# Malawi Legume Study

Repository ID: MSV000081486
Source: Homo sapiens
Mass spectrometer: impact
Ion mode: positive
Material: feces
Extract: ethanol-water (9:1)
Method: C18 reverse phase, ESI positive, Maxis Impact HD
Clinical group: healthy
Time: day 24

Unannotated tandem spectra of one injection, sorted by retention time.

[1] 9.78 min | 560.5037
560.5106 999
558.3687 175
557.3887 417
546.5067 247
515.3152 268
425.2205 247
425.0205 165
391.9116 160
361.9413 165
264.2687 314
233.0215 211
191.9699 154
190.0205 154
177.1151 175
168.0362 154
150.0592 165
144.1101 165
90.9778 288

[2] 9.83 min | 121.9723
116.9774 999

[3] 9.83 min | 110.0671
110.0707 999
106.0126 88
82.0676 47

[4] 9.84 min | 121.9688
121.9652 999
109.0794 80

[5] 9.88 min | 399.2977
397.3014 920
397.2481 579
397.2073 631
323.1310 763
265.1503 579
263.9812 868
263.9518 631
255.1174 579
233.0289 763
228.9257 605
226.9434 552
197.0311 552
190.8998 894
184.8769 789
162.9950 736
119.0063 815
90.9778 999
85.9918 631

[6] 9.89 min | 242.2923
227.1014 298
221.0040 259
213.9838 558
210.1086 247
201.1275 259
198.0905 363
195.9760 960
184.9740 376
175.0338 234
172.9767 220
163.0986 493
160.1081 247
158.9630 415
152.9611 402
136.0945 234
107.9674 999
106.9504 493
90.9729 337

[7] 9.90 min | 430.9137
429.3102 283
428.3035 223
365.1600 46
317.9484 46
313.3079 45
309.1328 45
294.9468 45
285.1301 52
237.1385 53
236.9917 48
233.9346 41
226.9513 999
220.9470 41
209.0750 62
191.0228 66
158.9597 274
90.9786 119

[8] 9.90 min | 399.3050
399.3070 999
397.3010 106
397.2451 66
397.1788 113
397.1430 47
355.1986 52
353.2256 75
333.1260 61
298.0028 52
286.0967 68
233.0247 57
226.9513 48
211.0345 45
196.9897 43
171.0885 41
152.9642 50
101.0607 50
92.9800 61

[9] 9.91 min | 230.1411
214.0889 190
213.1119 180
190.1130 330
189.1146 999
184.8918 639
178.0750 330
162.9972 510
161.0105 180
149.0860 170
149.0675 390
148.0881 639
148.0618 290
129.9674 230

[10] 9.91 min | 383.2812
383.2768 999
381.1849 192
381.1213 201
323.1577 104
313.0170 88
292.8671 88
265.1387 107
233.0225 113
216.9244 110
216.1030 91
199.0316 82
190.1284 91
190.0151 239
170.0322 97
121.0642 79
103.0769 79
90.9787 129
80.0238 85

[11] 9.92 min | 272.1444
270.2771 418
254.1320 227
233.0086 76
231.1257 292
230.1383 999
225.0310 76
216.1208 76
215.0998 144
204.9854 105
201.1300 79
189.0142 112
174.1021 90
150.1009 94
150.0699 112
135.0016 300
124.0883 184
123.0920 97
80.9504 76

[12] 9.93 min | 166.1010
166.0975 887
148.0896 46
125.0804 90
124.0870 999
84.0419 51

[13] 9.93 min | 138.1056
138.1020 999
122.0843 43
120.0574 43
119.0648 46
119.0322 55
108.0705 43
97.0626 55

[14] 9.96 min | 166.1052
148.0871 59
125.0797 54
124.0872 999
83.0598 77

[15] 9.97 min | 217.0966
182.9637 126
178.1024 193
173.9914 150
135.0699 150
134.0696 96
90.9769 963
82.9455 114
80.9491 999

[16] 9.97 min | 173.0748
173.0764 999
132.0762 80
130.0606 176

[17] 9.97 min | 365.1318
365.1360 999
363.2151 17
363.1647 31
307.0988 14
305.1429 13
298.9588 9
297.9623 11
229.0029 12
226.9509 90
195.9717 9
184.9003 19
163.0463 10
163.0009 12
161.8091 14
161.0158 16
158.9624 57
109.0647 10
90.9770 113

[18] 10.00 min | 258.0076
241.2193 69
201.8439 48
190.0155 83
189.9835 75
188.9535 59
188.1374 64
186.0195 83
177.1419 53
155.9639 67
148.0905 72
146.0716 96
137.1023 56
124.0850 72
122.0163 85
117.9823 88
104.0053 53
90.9761 999
87.9766 293

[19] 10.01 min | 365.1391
365.1370 999
363.2563 26
335.7344 12
328.0658 14
306.2264 11
303.1550 16
277.1468 11
255.0009 10
253.9353 13
243.1021 20
236.9947 12
228.9601 11
226.9519 82
163.0034 12
158.9639 106
158.9335 11
90.9775 66
90.9580 11

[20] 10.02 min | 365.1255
363.2093 114
348.1091 114
347.3066 104
297.0883 94
295.1815 90
229.0501 97
226.9530 999
212.0443 97
195.9686 100
193.0832 100
184.9364 94
164.0803 90
158.9645 628
158.9043 94
141.0941 100
100.1086 83
90.9771 798
83.0565 83

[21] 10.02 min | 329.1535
329.1537 999
327.2579 54
285.1209 54
283.1599 77
213.9796 75
197.0762 75
184.9808 68
181.0629 72
174.0007 60
165.1147 70
163.0019 77
158.9637 66
155.0765 52
149.0654 131
148.0117 56
105.0061 89
90.9761 302
87.9820 68

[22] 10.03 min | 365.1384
365.1340 999
363.2046 29
363.1653 13
335.1040 9
326.7215 11
306.1850 9
298.9774 9
276.9673 12
267.1604 10
243.1002 16
243.0773 13
226.9499 57
201.0498 9
163.0728 15
161.0162 14
158.9637 103
90.9769 70
80.9468 8

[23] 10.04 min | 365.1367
365.1360 999
363.2347 12
363.1791 11
363.1416 10
336.9694 7
315.0513 6
307.1428 7
295.9220 9
228.9563 7
227.9508 9
226.9519 118
220.0637 7
216.9151 6
209.0782 6
158.9624 94
157.0775 6
90.9770 64
80.9478 7

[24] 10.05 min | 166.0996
166.0968 999
148.0865 87
125.0848 71
125.0749 68
124.0873 650
124.0382 29
84.0446 60

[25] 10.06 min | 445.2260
443.3327 999
399.2357 145
385.4041 70
353.2354 66
331.9532 164
321.0918 66
315.0986 73
307.1818 80
263.9610 98
251.0060 63
243.9330 70
240.9838 73
235.9729 82
226.9539 77
205.0968 70
177.0266 61
158.9618 113
147.1192 75

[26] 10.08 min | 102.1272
102.1266 145
102.1073 52
102.0899 34
102.0718 83
101.1078 103
101.0717 999

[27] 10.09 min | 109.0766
109.3448 52
109.0756 999
108.0811 215
108.0547 39

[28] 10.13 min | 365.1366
365.1344 999
363.1765 35
319.2082 10
253.9200 13
243.0946 12
235.0802 11
228.9649 12
226.9513 115
195.9679 11
181.0854 10
164.0768 10
163.0756 9
162.9961 21
159.9641 14
158.9630 109
158.9342 9
97.1017 11
90.9766 70

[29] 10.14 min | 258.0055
240.1537 62
201.1066 76
191.0196 92
190.9636 62
190.0199 168
189.9734 100
189.0505 95
166.0161 73
148.0077 133
147.0647 68
147.0129 62
124.0957 87
122.9792 71
121.0400 65
120.9896 106
115.9679 71
104.0118 84
90.9776 999

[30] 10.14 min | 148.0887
148.0847 329
133.9627 106
123.9641 999

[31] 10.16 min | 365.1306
365.1349 999
363.2174 17
363.1765 17
363.1351 13
311.1464 8
298.9703 11
297.1906 8
287.1637 12
245.1138 8
234.9800 8
226.9486 95
217.0884 9
175.1126 7
168.0756 8
162.9997 15
158.9646 74
158.8457 8
90.9768 104

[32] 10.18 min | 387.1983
387.1996 999
385.2579 278
385.1758 169
341.1926 90
340.1881 50
336.9133 67
318.9974 58
258.0130 44
257.1530 53
225.0687 46
189.9795 53
179.1041 53
170.0352 51
169.0262 77
168.0376 118
151.0115 60
138.0688 43
87.9785 48

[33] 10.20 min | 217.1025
217.1056 999
215.1276 31
203.7625 70
199.0823 50
188.0949 29
177.1259 38
176.1160 34
174.1186 36
157.1112 54
149.0580 47
123.0890 47
107.9658 29
90.9802 158
82.9446 31
80.9485 201

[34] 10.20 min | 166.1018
148.0881 68
124.0871 999
84.0464 89

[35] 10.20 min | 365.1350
365.1365 999
307.1559 12
303.1634 17
299.1558 10
297.1460 15
254.0546 12
253.9309 11
228.9499 10
226.9505 145
226.9247 15
193.0891 10
177.0229 10
162.9963 12
159.9596 11
158.9639 105
105.0074 11
90.9757 54
84.1066 16

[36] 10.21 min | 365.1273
363.2621 73
363.1898 175
311.1434 84
308.1404 81
297.1290 78
295.1177 81
264.9640 78
230.9868 73
227.9498 73
226.9507 999
219.0633 84
215.9393 73
209.0804 73
162.9985 128
158.9672 604
123.1010 76
90.9771 696
80.9455 97

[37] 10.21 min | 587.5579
587.5523 999
543.3509 66
494.8990 81
408.9012 73
401.2061 64
368.9418 73
337.0959 137
331.9386 66
317.2001 66
305.0639 60
295.1119 57
263.9576 59
235.9570 86
216.9205 75
195.9729 189
157.1352 59
151.0050 59
125.0307 59

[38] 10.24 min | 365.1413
363.1772 105
363.1183 77
304.9881 75
298.9766 70
266.1514 96
265.1405 162
249.8624 68
230.9834 167
226.9524 999
195.0112 70
194.9711 68
184.8860 79
174.2180 90
162.9898 64
158.9645 978
90.9758 734
82.9493 79
79.0541 70

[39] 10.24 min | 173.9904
173.9882 999
150.9738 815
149.0877 631
147.0800 631
145.0751 684
113.0707 841

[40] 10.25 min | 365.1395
365.1355 999
363.3006 7
363.1865 30
358.0522 7
356.0474 8
307.1598 12
298.9867 8
243.0942 7
233.0846 7
226.9500 147
193.0848 7
184.9770 7
181.0526 7
173.1031 8
158.9649 53
121.0631 12
98.0936 7
90.9764 44

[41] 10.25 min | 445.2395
445.2369 999
443.3320 712
443.2316 105
399.9313 117
399.2309 63
353.8935 61
331.9505 210
325.6511 65
314.1787 59
311.1743 82
311.0115 54
263.9588 122
226.9544 86
195.9650 124
195.0425 65
179.0647 54
158.9642 57
147.0104 54

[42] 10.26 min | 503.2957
501.3347 999
501.3071 522
501.2694 322
478.8171 322
457.2740 799
435.9873 399
395.8197 355
369.0044 444
365.1298 943
337.1002 488
331.9596 344
303.0141 377
271.1092 477
233.0225 500
226.9532 466
152.9652 488
91.9807 300
90.9767 455

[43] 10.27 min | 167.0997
167.0993 390
149.1111 40
148.0841 52
126.0844 40
125.0781 140
124.0863 999
108.0610 47

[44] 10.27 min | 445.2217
443.3350 999
443.2321 144
443.1437 132
399.1848 151
389.1756 144
356.0955 182
331.9500 212
309.1299 178
297.1250 151
295.1383 140
275.1335 136
263.9668 178
226.9572 121
195.9723 189
179.0685 170
167.1050 125
152.9669 132
87.9767 166

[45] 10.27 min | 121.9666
121.9646 999
107.0514 64

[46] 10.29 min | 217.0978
215.1135 194
199.1030 209
186.1094 201
185.1080 165
177.1015 165
161.1125 187
149.0833 122
126.9751 151
90.9779 999
80.9470 144

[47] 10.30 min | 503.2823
503.2843 999
501.3453 126
501.2863 88
501.2403 90
459.2784 61
458.9692 72
457.2643 122
439.0390 72
434.9190 70
401.2332 68
389.9038 120
366.1390 70
337.1174 138
254.9828 59
226.9477 59
139.1240 63
104.0071 63
90.9773 129

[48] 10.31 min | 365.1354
365.1365 999
363.2137 15
321.0636 12
277.1757 17
265.1347 11
253.9213 12
251.1188 20
243.1032 20
233.0303 20
226.9481 116
195.9802 15
191.0714 17
183.0610 12
181.0815 13
169.0353 13
162.9980 13
158.9638 105
90.9775 113

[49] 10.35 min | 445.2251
443.3336 999
443.2858 120
443.2229 113
399.2308 210
390.1841 92
389.1725 195
369.1768 82
346.1900 92
345.1995 82
331.9434 207
308.0769 82
263.9599 195
259.0384 105
226.9442 97
195.9707 92
179.0680 123
165.1113 79
101.0694 77

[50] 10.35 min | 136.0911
136.0931 999
121.0788 390
120.0570 633
119.0695 585
96.0456 536
91.0545 536

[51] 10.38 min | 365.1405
365.1369 999
363.2109 44
362.2994 13
333.1338 12
307.1471 25
306.1429 25
299.0472 13
297.0880 16
249.9822 15
243.0863 18
227.9364 13
227.0055 12
226.9514 59
219.0607 15
202.2555 12
158.9635 132
133.0712 12
90.9757 153

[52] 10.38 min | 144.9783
144.9817 296
131.9620 101
123.9629 60
121.9664 999

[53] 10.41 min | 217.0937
215.1299 160
215.0902 264
201.1114 226
175.0039 188
148.0048 179
136.0845 311
134.0635 273
80.9500 999

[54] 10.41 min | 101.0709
101.0703 999
83.0825 23

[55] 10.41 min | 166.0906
148.0842 58
125.0704 98
124.0876 999
84.0434 87
83.0596 81

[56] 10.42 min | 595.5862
592.5604 116
574.5613 122
504.9257 999
386.9579 183
368.9491 373
362.9383 145
362.9045 116
332.9473 119
331.9450 241
300.9509 177
263.9558 360
263.9308 112
239.9910 132
235.9584 334
226.9530 392
209.0790 141
195.9722 662
158.9592 141

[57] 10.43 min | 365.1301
363.2206 187
298.1148 72
243.1059 203
242.0034 104
231.0898 74
231.0591 72
227.9509 150
226.9532 973
162.9982 122
160.0031 99
159.9633 88
158.9638 999
158.9316 78
156.0221 76
148.0067 78
123.0388 145
90.9771 775
87.9802 72

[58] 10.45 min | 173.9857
173.9863 999
172.1011 363
136.0708 509
133.0866 563
132.0682 327
107.9511 345

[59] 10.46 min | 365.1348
365.1364 999
363.2173 17
363.1852 15
361.7447 8
339.9610 9
307.2426 8
307.1628 9
305.1028 9
295.9391 8
234.0232 8
230.9867 10
227.9561 10
226.9509 135
158.9647 62
138.0608 8
123.0442 11
122.0570 10
90.9781 138

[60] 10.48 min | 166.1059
148.0862 70
125.0785 53
124.0862 999

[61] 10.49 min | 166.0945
166.0974 999
150.0650 34
125.0869 77
125.0717 87
124.0867 803
84.0423 37
83.0606 36
